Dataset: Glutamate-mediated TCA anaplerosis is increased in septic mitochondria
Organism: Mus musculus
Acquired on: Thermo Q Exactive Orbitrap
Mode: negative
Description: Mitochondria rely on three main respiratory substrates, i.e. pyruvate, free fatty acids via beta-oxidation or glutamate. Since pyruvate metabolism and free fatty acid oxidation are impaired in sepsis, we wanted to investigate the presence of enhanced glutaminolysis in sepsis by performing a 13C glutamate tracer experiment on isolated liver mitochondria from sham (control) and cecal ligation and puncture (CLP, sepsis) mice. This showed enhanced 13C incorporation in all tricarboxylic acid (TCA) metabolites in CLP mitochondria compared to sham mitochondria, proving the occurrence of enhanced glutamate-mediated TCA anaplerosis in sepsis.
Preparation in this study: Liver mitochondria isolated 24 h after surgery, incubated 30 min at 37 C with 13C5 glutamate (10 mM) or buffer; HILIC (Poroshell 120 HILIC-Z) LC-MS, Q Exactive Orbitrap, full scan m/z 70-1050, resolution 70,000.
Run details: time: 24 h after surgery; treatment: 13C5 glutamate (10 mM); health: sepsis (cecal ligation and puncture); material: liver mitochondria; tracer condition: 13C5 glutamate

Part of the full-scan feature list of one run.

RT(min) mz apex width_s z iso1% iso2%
31.92 323.260 2.2e5 9 - - -
31.93 842.590 1.4e6 224 - - -
31.93 864.573 3.7e5 101 - - -
31.93 284.280 2.9e5 7 - - -
31.93 700.733 2.1e5 8 1 34 -
31.93 681.324 2.1e5 6 - - -
31.94 761.581 2.4e6 223 - - -
31.94 866.589 4.7e5 192 1 67 -
31.94 390.270 3.3e5 5 1 31 -
31.94 485.434 2.2e5 8 1 33 -
31.95 818.591 2.2e6 220 1 49 14
31.95 817.577 1.8e6 224 - - -
31.95 840.574 1.5e6 193 - - -
31.95 552.333 1.3e6 26 - - -
31.96 843.593 6.8e5 161 - - -
31.96 845.608 6.5e5 194 - - -
31.96 814.559 3.5e5 156 - - -
31.97 283.276 1.6e6 7 - - -
31.98 763.587 3.0e5 136 - - -
31.99 789.612 2.2e5 84 - - -
32.00 816.574 3.5e6 227 - - -
32.00 838.558 3.8e5 156 - - -
32.01 844.605 1.3e6 192 - - -
32.01 469.439 1.2e6 10 1 30 5
32.01 241.218 1.2e6 11 1 14 -
32.02 762.584 1.1e6 213 - - -
32.03 841.577 7.3e5 155 - - -
32.04 309.206 1.3e6 6 1 16 -
32.04 673.564 3.0e5 6 1 44 -
32.04 559.479 2.2e5 5 1 39 -
32.04 846.611 2.0e5 71 - - -
32.05 524.301 2.2e6 8 1 27 -
32.05 839.561 2.2e5 190 - - -
32.07 537.322 2.8e5 7 1 28 -
32.08 227.209 3.2e5 5 - - -
32.10 325.218 3.1e6 6 1 22 2
32.10 869.608 2.6e5 74 - - -
32.10 600.333 2.0e5 14 1 55 -
32.10 388.298 3.8e6 6 1 25 3
32.10 448.320 1.2e6 7 1 26 -
